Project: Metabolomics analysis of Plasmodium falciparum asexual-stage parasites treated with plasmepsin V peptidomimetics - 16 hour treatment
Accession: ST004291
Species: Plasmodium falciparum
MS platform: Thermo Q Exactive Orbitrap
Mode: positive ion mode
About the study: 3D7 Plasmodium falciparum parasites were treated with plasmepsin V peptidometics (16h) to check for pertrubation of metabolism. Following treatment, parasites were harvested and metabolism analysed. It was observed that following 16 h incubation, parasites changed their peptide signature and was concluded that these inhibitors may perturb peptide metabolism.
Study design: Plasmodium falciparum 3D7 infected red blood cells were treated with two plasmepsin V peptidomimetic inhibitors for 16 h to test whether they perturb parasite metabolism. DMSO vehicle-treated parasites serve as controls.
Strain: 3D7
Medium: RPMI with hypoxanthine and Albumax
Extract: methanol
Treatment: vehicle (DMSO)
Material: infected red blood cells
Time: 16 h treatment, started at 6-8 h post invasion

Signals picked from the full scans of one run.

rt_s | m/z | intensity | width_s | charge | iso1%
325 | 447.849 | 6.2e4 | 13 | - | -
325 | 250.188 | 6.0e4 | 8 | - | -
325 | 130.086 | 4.2e4 | 20 | - | -
325 | 314.902 | 4.0e4 | 8 | - | -
325 | 948.772 | 3.7e4 | 4 | - | -
325 | 655.830 | 3.7e4 | 9 | - | -
325 | 146.081 | 3.7e4 | 13 | - | -
325 | 832.312 | 3.4e4 | 11 | - | -
326 | 622.357 | 5.0e4 | 10 | - | -
326 | 571.850 | 4.3e4 | 12 | - | -
326 | 928.755 | 3.8e4 | 10 | - | -
327 | 1030.776 | 2.2e5 | 174 | - | -
327 | 465.886 | 7.1e4 | 8 | - | -
327 | 185.042 | 4.0e4 | 11 | - | -
327 | 632.630 | 3.6e4 | 7 | - | -
328 | 128.961 | 8.8e4 | 107 | - | -
328 | 382.904 | 4.9e4 | 20 | - | -
328 | 382.877 | 4.4e4 | 26 | - | -
328 | 664.346 | 3.8e4 | 7 | - | -
329 | 738.810 | 2.2e5 | 175 | - | -
329 | 195.102 | 1.9e5 | 186 | - | -
329 | 674.837 | 1.7e5 | 173 | - | -
329 | 822.793 | 1.7e5 | 175 | - | -
329 | 381.878 | 6.2e4 | 9 | - | -
330 | 658.773 | 1.4e5 | 170 | - | -
330 | 769.809 | 1.1e5 | 18 | - | -
330 | 128.934 | 8.1e4 | 6 | - | -
330 | 236.073 | 5.5e4 | 6 | - | -
330 | 88.075 | 4.1e4 | 8 | - | -
331 | 695.849 | 7.9e4 | 63 | - | -
331 | 222.112 | 4.5e4 | 14 | - | -
332 | 404.388 | 1.4e5 | 9 | - | -
332 | 251.164 | 7.5e4 | 9 | - | -
332 | 781.549 | 6.2e4 | 8 | - | -
332 | 475.873 | 4.7e4 | 17 | - | -
332 | 100.112 | 3.9e4 | 6 | - | -
332 | 296.051 | 3.5e4 | 4 | - | -
332 | 612.871 | 3.3e4 | 8 | - | -
333 | 760.789 | 8.5e4 | 35 | - | -
333 | 755.575 | 3.7e4 | 13 | - | -
333 | 128.915 | 3.6e4 | 38 | - | -
334 | 601.847 | 1.2e5 | 89 | - | -
334 | 87.518 | 5.7e4 | 17 | - | -
334 | 342.886 | 4.6e4 | 18 | - | -
334 | 823.659 | 3.8e4 | 10 | - | -
335 | 862.810 | 2.2e5 | 169 | - | -
335 | 90.633 | 1.2e5 | 101 | - | -
335 | 937.774 | 1.0e5 | 6 | - | -
335 | 90.521 | 8.6e4 | 71 | - | -
335 | 87.624 | 5.3e4 | 8 | - | -
335 | 773.649 | 4.3e4 | 12 | - | -
335 | 900.797 | 4.3e4 | 12 | - | -
335 | 359.921 | 4.1e4 | 54 | - | -
335 | 877.803 | 3.9e4 | 19 | - | -
335 | 360.892 | 3.9e4 | 13 | - | -
335 | 948.778 | 3.9e4 | 9 | - | -
335 | 668.593 | 3.8e4 | 22 | - | -
336 | 179.106 | 1.5e5 | 12 | - | -
336 | 128.943 | 7.8e4 | 10 | - | -
336 | 128.934 | 6.7e4 | 12 | - | -
336 | 495.883 | 6.1e4 | 29 | - | -
336 | 235.080 | 5.6e4 | 8 | - | -
336 | 885.294 | 4.2e4 | 6 | - | -
336 | 823.559 | 4.0e4 | 14 | - | -
337 | 130.966 | 3.8e4 | 8 | - | -
338 | 128.970 | 9.0e4 | 7 | - | -
338 | 539.846 | 4.3e4 | 8 | - | -
338 | 298.096 | 4.2e4 | 8 | - | -
338 | 550.871 | 3.6e4 | 15 | - | -
338 | 112.087 | 5.0e4 | 18 | - | -
338 | 832.313 | 4.6e4 | 8 | - | -
339 | 728.563 | 3.8e4 | 10 | - | -
339 | 1012.740 | 3.8e4 | 5 | - | -
340 | 530.828 | 1.4e5 | 167 | - | -
341 | 1011.267 | 4.8e4 | 14 | - | -
341 | 878.812 | 4.0e4 | 8 | 1 | 82
341 | 146.060 | 3.9e4 | 15 | - | -
341 | 163.133 | 3.6e4 | 13 | - | -
342 | 128.963 | 9.5e4 | 84 | - | -
342 | 915.792 | 9.2e4 | 22 | - | -
342 | 782.773 | 7.0e4 | 113 | - | -
342 | 696.815 | 5.9e4 | 24 | - | -
344 | 969.277 | 3.4e4 | 5 | 2 | 165
345 | 1125.746 | 4.0e4 | 14 | - | -
345 | 638.571 | 3.9e4 | 8 | - | -
346 | 850.783 | 5.0e4 | 43 | - | -
346 | 874.791 | 3.6e4 | 9 | - | -
346 | 898.784 | 3.5e4 | 25 | - | -
347 | 760.790 | 6.8e4 | 78 | - | -
347 | 112.087 | 6.3e4 | 7 | - | -
347 | 1158.721 | 5.3e4 | 15 | - | -
347 | 1147.728 | 4.1e4 | 10 | - | -
348 | 128.944 | 7.3e4 | 10 | - | -
348 | 475.873 | 5.5e4 | 11 | - | -
348 | 1032.756 | 4.4e4 | 15 | - | -
349 | 796.522 | 3.4e4 | 16 | - | -
350 | 177.127 | 1.3e5 | 174 | - | -
350 | 957.784 | 9.6e4 | 115 | - | -
351 | 1136.741 | 1.4e5 | 152 | - | -
351 | 831.810 | 1.3e5 | 122 | - | -
351 | 581.836 | 6.7e4 | 6 | - | -
351 | 404.388 | 5.4e4 | 9 | 2 | 27
351 | 497.855 | 4.5e4 | 8 | - | -
351 | 444.874 | 4.4e4 | 12 | - | -
351 | 875.780 | 3.7e4 | 12 | - | -
351 | 802.813 | 3.6e4 | 11 | - | -
352 | 1052.758 | 1.9e5 | 174 | - | -
353 | 720.774 | 6.2e4 | 7 | - | -
353 | 1031.778 | 3.9e4 | 12 | - | -
353 | 675.339 | 3.4e4 | 12 | - | -
355 | 762.502 | 3.6e4 | 23 | - | -
356 | 968.775 | 2.6e5 | 175 | - | -
356 | 928.755 | 4.5e4 | 17 | - | -
358 | 90.745 | 5.8e4 | 30 | - | -
358 | 87.518 | 4.6e4 | 10 | - | -
359 | 1041.766 | 4.9e4 | 7 | - | -
359 | 407.345 | 3.4e4 | 12 | - | -
360 | 747.829 | 1.5e5 | 157 | - | -
360 | 853.792 | 1.0e5 | 95 | - | -
360 | 759.321 | 4.5e4 | 12 | 2 | 72
360 | 1262.711 | 3.4e4 | 9 | - | -
361 | 539.847 | 6.1e4 | 5 | - | -
361 | 622.357 | 4.0e4 | 6 | - | -
361 | 823.662 | 3.8e4 | 14 | - | -
361 | 886.789 | 3.7e4 | 21 | - | -
362 | 235.080 | 5.1e4 | 21 | - | -
362 | 135.101 | 4.0e4 | 14 | - | -
363 | 811.799 | 8.6e4 | 96 | - | -
363 | 185.128 | 7.7e4 | 27 | - | -
363 | 128.973 | 5.2e4 | 8 | - | -
363 | 860.661 | 4.9e4 | 4 | - | -
363 | 858.649 | 4.7e4 | 65 | - | -
363 | 927.285 | 3.9e4 | 24 | - | -
363 | 748.329 | 3.6e4 | 8 | - | -
363 | 874.302 | 3.4e4 | 59 | - | -
363 | 616.178 | 3.4e4 | 10 | - | -
363 | 863.694 | 3.4e4 | 33 | - | -
364 | 399.850 | 4.2e4 | 10 | - | -
365 | 128.943 | 7.7e4 | 15 | - | -
365 | 1198.739 | 4.4e4 | 39 | - | -
365 | 780.801 | 4.4e4 | 10 | - | -
365 | 1137.740 | 3.8e4 | 10 | - | -
365 | 675.339 | 3.5e4 | 5 | - | -
366 | 87.518 | 4.1e4 | 4 | - | -
366 | 1096.720 | 3.7e4 | 7 | - | -
367 | 398.339 | 3.8e4 | 8 | - | -
369 | 857.646 | 1.0e5 | 128 | - | -
369 | 812.549 | 8.5e4 | 12 | - | -
369 | 1189.722 | 5.1e4 | 22 | - | -
369 | 878.811 | 3.5e4 | 14 | - | -
370 | 128.937 | 9.2e4 | 17 | - | -
370 | 1031.778 | 3.7e4 | 7 | - | -
370 | 845.736 | 3.4e4 | 12 | - | -
371 | 157.084 | 3.3e4 | 13 | - | -
372 | 392.287 | 5.8e4 | 104 | - | -
372 | 87.518 | 3.6e4 | 14 | - | -
373 | 885.293 | 4.5e4 | 20 | - | -
373 | 298.096 | 3.8e4 | 22 | - | -
374 | 664.348 | 4.1e4 | 23 | - | -
374 | 128.972 | 1.1e5 | 4 | - | -
374 | 717.330 | 3.8e4 | 10 | - | -
375 | 990.756 | 1.0e5 | 137 | - | -
375 | 1200.714 | 4.1e4 | 11 | - | -
375 | 875.780 | 4.1e4 | 8 | - | -
375 | 707.809 | 3.8e4 | 9 | - | -
376 | 128.943 | 7.1e4 | 32 | - | -
376 | 1178.730 | 5.3e4 | 11 | - | -
377 | 128.966 | 4.8e4 | 29 | - | -
377 | 487.869 | 4.3e4 | 8 | - | -
377 | 810.654 | 4.0e4 | 49 | - | -
378 | 864.786 | 4.1e4 | 41 | - | -
378 | 174.149 | 3.5e4 | 7 | - | -
379 | 1114.758 | 1.3e5 | 168 | - | -
379 | 399.347 | 5.7e4 | 33 | - | -
380 | 298.922 | 3.6e4 | 9 | - | -
381 | 128.935 | 6.7e4 | 5 | - | -
381 | 123.055 | 5.1e4 | 16 | - | -
383 | 1262.712 | 4.1e4 | 24 | - | -
384 | 1032.756 | 4.6e4 | 11 | - | -
384 | 408.854 | 3.7e4 | 10 | - | -
385 | 1011.266 | 4.6e4 | 22 | - | -
386 | 926.784 | 1.5e5 | 143 | - | -
386 | 1220.723 | 1.1e5 | 136 | - | -
386 | 90.745 | 4.3e4 | 25 | - | -
386 | 187.180 | 4.2e4 | 29 | - | -
386 | 194.084 | 4.1e4 | 11 | - | -
387 | 428.373 | 7.0e4 | 62 | - | -
387 | 517.865 | 5.4e4 | 4 | - | -
387 | 1116.737 | 4.3e4 | 37 | - | -
387 | 790.320 | 4.2e4 | 18 | - | -
387 | 185.042 | 3.7e4 | 14 | - | -
387 | 163.075 | 3.6e4 | 4 | - | -
387 | 235.080 | 3.4e4 | 11 | - | -
388 | 1041.766 | 6.2e4 | 29 | - | -
389 | 927.285 | 4.3e4 | 14 | 2 | 61
390 | 170.081 | 3.6e4 | 9 | - | -
390 | 947.794 | 3.5e4 | 25 | - | -
391 | 128.969 | 1.0e5 | 9 | - | -
391 | 128.940 | 5.2e4 | 8 | - | -
391 | 612.833 | 5.1e4 | 17 | - | -
391 | 1083.757 | 4.9e4 | 21 | - | -
391 | 408.353 | 4.2e4 | 17 | - | -
392 | 539.846 | 4.2e4 | 16 | - | -
392 | 791.791 | 3.4e4 | 12 | - | -
397 | 1094.748 | 9.0e4 | 84 | - | -
397 | 895.783 | 7.6e4 | 107 | 1 | 30
398 | 780.800 | 4.6e4 | 35 | - | -
398 | 832.312 | 3.6e4 | 9 | - | -
399 | 128.972 | 7.6e4 | 9 | - | -
399 | 623.829 | 3.4e4 | 9 | - | -
401 | 1158.722 | 5.0e4 | 22 | - | -
401 | 675.339 | 3.9e4 | 4 | - | -
402 | 581.837 | 3.6e4 | 9 | - | -
403 | 317.171 | 4.3e4 | 51 | - | -
403 | 1011.267 | 4.0e4 | 8 | - | -
404 | 874.790 | 4.0e4 | 9 | - | -
405 | 812.547 | 7.0e4 | 47 | - | -
406 | 1063.750 | 5.5e4 | 38 | - | -
406 | 665.819 | 3.4e4 | 30 | - | -
407 | 979.765 | 6.0e4 | 79 | - | -
409 | 804.753 | 3.9e4 | 6 | - | -
411 | 801.312 | 4.4e4 | 16 | - | -
412 | 130.966 | 6.5e4 | 23 | - | -
412 | 284.222 | 6.1e4 | 89 | - | -
416 | 128.957 | 8.6e4 | 9 | - | -
417 | 146.980 | 1.2e5 | 87 | - | -
417 | 128.935 | 1.0e5 | 7 | - | -
417 | 128.969 | 8.4e4 | 4 | - | -
419 | 128.966 | 4.3e4 | 16 | - | -
420 | 128.943 | 5.6e4 | 18 | - | -
420 | 1147.730 | 4.2e4 | 11 | - | -
421 | 223.096 | 1.8e5 | 85 | - | -
421 | 158.154 | 4.4e4 | 55 | - | -
422 | 279.159 | 1.5e5 | 108 | 1 | 22
422 | 327.007 | 6.1e4 | 54 | - | -
423 | 151.096 | 2.5e5 | 14 | - | -
423 | 168.123 | 1.1e5 | 12 | - | -
423 | 844.732 | 4.8e4 | 8 | - | -
423 | 1096.720 | 3.7e4 | 23 | - | -
423 | 1010.767 | 1.1e5 | 98 | - | -
423 | 173.078 | 8.2e4 | 18 | - | -
423 | 759.320 | 4.0e4 | 33 | - | -
423 | 1012.739 | 3.5e4 | 51 | - | -
424 | 906.774 | 1.4e5 | 172 | - | -
424 | 1074.739 | 7.0e4 | 93 | - | -
424 | 1242.703 | 5.7e4 | 18 | - | -
425 | 130.159 | 8.4e4 | 110 | - | -
425 | 999.775 | 8.2e4 | 99 | - | -
425 | 128.943 | 5.9e4 | 15 | - | -
425 | 1262.713 | 4.2e4 | 21 | - | -
425 | 571.850 | 3.4e4 | 8 | - | -
426 | 1011.767 | 3.5e4 | 6 | - | -
426 | 123.055 | 3.4e4 | 24 | - | -
427 | 128.937 | 8.9e4 | 11 | - | -
427 | 1105.739 | 6.2e4 | 47 | - | -
427 | 128.973 | 6.1e4 | 5 | - | -
427 | 696.816 | 4.6e4 | 15 | - | -
427 | 1032.755 | 4.4e4 | 55 | - | -
427 | 874.302 | 4.0e4 | 5 | - | -
428 | 948.768 | 4.8e4 | 62 | - | -
430 | 199.169 | 4.9e4 | 58 | - | -
430 | 864.785 | 4.1e4 | 35 | - | -
430 | 790.320 | 3.9e4 | 19 | - | -
434 | 128.943 | 5.3e4 | 27 | - | -
435 | 128.967 | 5.0e4 | 13 | - | -
435 | 1053.760 | 3.4e4 | 25 | - | -
436 | 276.195 | 6.8e4 | 80 | - | -
436 | 365.206 | 3.8e4 | 29 | - | -
437 | 706.339 | 4.7e4 | 12 | - | -
437 | 832.312 | 3.6e4 | 24 | 2 | 74
439 | 257.149 | 3.8e4 | 24 | - | -
439 | 1125.749 | 3.3e4 | 27 | - | -
442 | 144.982 | 2.4e5 | 171 | - | -
443 | 128.936 | 7.0e4 | 10 | - | -
443 | 231.185 | 4.6e4 | 54 | - | -
443 | 1198.739 | 4.1e4 | 63 | - | -
444 | 128.970 | 6.3e4 | 7 | - | -
444 | 843.303 | 5.1e4 | 13 | - | -
444 | 969.275 | 3.8e4 | 16 | - | -
445 | 329.005 | 5.8e4 | 87 | - | -
446 | 383.217 | 8.0e4 | 58 | 1 | 27
447 | 400.243 | 1.2e5 | 70 | 1 | 21
448 | 135.101 | 4.2e4 | 20 | - | -
448 | 239.162 | 3.6e4 | 28 | - | -
448 | 780.549 | 3.4e4 | 13 | - | -
449 | 234.133 | 2.4e5 | 88 | - | -
450 | 192.138 | 1.5e5 | 78 | - | -
451 | 215.175 | 4.0e4 | 16 | - | -
451 | 163.133 | 3.8e4 | 40 | - | -
452 | 344.228 | 3.4e4 | 7 | - | -
453 | 261.120 | 7.2e4 | 7 | - | -
453 | 193.143 | 5.3e4 | 57 | - | -
453 | 218.110 | 4.9e4 | 64 | - | -
453 | 215.125 | 4.9e4 | 22 | - | -
453 | 152.128 | 3.6e4 | 26 | - | -
453 | 230.139 | 3.4e4 | 23 | - | -
453 | 400.341 | 2.3e5 | 11 | 1 | 21
453 | 195.123 | 2.1e5 | 12 | - | -
453 | 114.091 | 1.8e5 | 15 | - | -
453 | 546.353 | 1.2e5 | 7 | 1 | 39
453 | 165.113 | 1.1e5 | 10 | - | -
453 | 211.133 | 7.4e4 | 6 | - | -
453 | 241.154 | 5.6e4 | 43 | - | -
453 | 217.047 | 5.4e4 | 4 | - | -
453 | 540.304 | 5.4e4 | 3 | - | -
453 | 196.069 | 4.9e4 | 6 | - | -
453 | 568.334 | 4.6e4 | 7 | - | -
453 | 687.300 | 4.5e4 | 3 | - | -
453 | 409.231 | 4.4e4 | 5 | - | -
453 | 469.338 | 3.9e4 | 5 | - | -
454 | 230.247 | 2.4e5 | 10 | - | -
454 | 239.089 | 1.6e5 | 26 | - | -
454 | 129.102 | 9.8e4 | 4 | - | -
454 | 357.282 | 8.6e4 | 6 | - | -
454 | 157.083 | 7.8e4 | 16 | - | -
454 | 393.311 | 7.2e4 | 40 | - | -
457 | 118.830 | 2.2e5 | 4 | - | -
457 | 373.231 | 2.0e5 | 6 | - | -
458 | 100.109 | 2.8e5 | 6 | - | -
458 | 468.206 | 1.9e5 | 6 | - | -
458 | 92.044 | 1.3e5 | 7 | - | -
459 | 476.252 | 2.9e5 | 3 | - | -
460 | 343.306 | 2.3e5 | 6 | - | -
461 | 669.436 | 2.9e5 | 11 | 1 | 51
461 | 760.582 | 1.7e5 | 19 | - | -
461 | 733.407 | 1.0e5 | 4 | - | -
462 | 787.666 | 2.2e5 | 10 | - | -
462 | 835.663 | 1.6e5 | 7 | - | -
462 | 680.925 | 1.4e5 | 3 | - | -
462 | 702.909 | 1.0e5 | 4 | - | -
462 | 668.426 | 9.0e4 | 5 | - | -
462 | 355.969 | 5.2e4 | 4 | - | -
463 | 814.686 | 2.1e5 | 26 | - | -
463 | 758.565 | 8.7e4 | 14 | - | -
463 | 251.164 | 8.3e4 | 7 | - | -
463 | 612.835 | 6.7e4 | 12 | - | -
463 | 269.160 | 5.9e4 | 16 | - | -
464 | 705.837 | 1.9e5 | 65 | - | -
464 | 784.580 | 6.3e4 | 5 | - | -
465 | 517.865 | 8.1e4 | 5 | - | -
465 | 128.938 | 7.4e4 | 7 | - | -
465 | 340.191 | 6.8e4 | 6 | - | -
465 | 195.065 | 6.2e4 | 12 | - | -
465 | 227.139 | 5.7e4 | 6 | - | -
466 | 552.810 | 2.8e5 | 92 | - | -
466 | 530.828 | 1.4e5 | 96 | - | -
466 | 405.199 | 1.0e5 | 17 | - | -
466 | 128.944 | 8.5e4 | 16 | - | -
467 | 633.849 | 8.2e4 | 13 | - | -
467 | 759.317 | 5.2e4 | 8 | - | -
467 | 393.864 | 7.5e4 | 27 | - | -
467 | 363.244 | 7.0e4 | 5 | - | -
467 | 455.159 | 6.3e4 | 12 | - | -
467 | 166.975 | 6.0e4 | 5 | - | -
468 | 968.775 | 2.9e5 | 114 | - | -
468 | 738.810 | 2.2e5 | 89 | - | -
468 | 1074.735 | 9.0e4 | 13 | - | -
468 | 124.039 | 7.8e4 | 9 | - | -
468 | 128.963 | 7.3e4 | 12 | - | -
468 | 786.595 | 5.9e4 | 13 | - | -
468 | 228.083 | 5.4e4 | 9 | - | -
468 | 188.032 | 4.9e4 | 22 | - | -
469 | 146.980 | 1.6e5 | 116 | - | -
469 | 906.774 | 1.4e5 | 57 | - | -
469 | 128.934 | 7.0e4 | 7 | - | -
471 | 129.957 | 1.5e5 | 125 | - | -
471 | 1220.720 | 1.1e5 | 57 | - | -
471 | 134.060 | 6.8e4 | 5 | - | -
471 | 948.765 | 6.4e4 | 7 | - | -
471 | 134.081 | 4.4e4 | 8 | - | -
471 | 790.320 | 3.6e4 | 4 | - | -
472 | 144.982 | 3.0e5 | 136 | - | -
472 | 152.070 | 1.2e5 | 8 | - | -
472 | 235.074 | 1.1e5 | 18 | - | -
472 | 112.087 | 1.0e5 | 81 | - | -
472 | 382.179 | 7.2e4 | 11 | - | -
472 | 383.217 | 6.6e4 | 23 | - | -
472 | 1198.739 | 5.0e4 | 13 | - | -
472 | 403.885 | 4.6e4 | 10 | - | -
473 | 946.792 | 2.3e5 | 92 | - | -
473 | 304.299 | 1.3e5 | 25 | - | -
473 | 1116.736 | 6.5e4 | 20 | - | -
474 | 196.063 | 1.8e5 | 11 | - | -
474 | 130.958 | 8.9e4 | 74 | - | -
474 | 114.091 | 7.9e4 | 60 | - | -
474 | 227.199 | 6.3e4 | 11 | - | -
474 | 611.865 | 5.3e4 | 16 | - | -
474 | 623.828 | 4.3e4 | 12 | - | -
475 | 727.819 | 1.2e5 | 48 | - | -
475 | 698.791 | 1.1e5 | 28 | - | -
475 | 150.055 | 9.8e4 | 12 | - | -
475 | 801.311 | 4.9e4 | 25 | - | -
476 | 1114.758 | 1.4e5 | 38 | - | -
476 | 760.792 | 7.9e4 | 10 | - | -
476 | 447.849 | 6.6e4 | 6 | - | -
476 | 581.836 | 6.1e4 | 12 | - | -
476 | 804.754 | 4.6e4 | 8 | - | -
478 | 747.829 | 1.6e5 | 124 | - | -
478 | 208.938 | 1.6e5 | 105 | - | -
478 | 636.792 | 1.0e5 | 54 | - | -
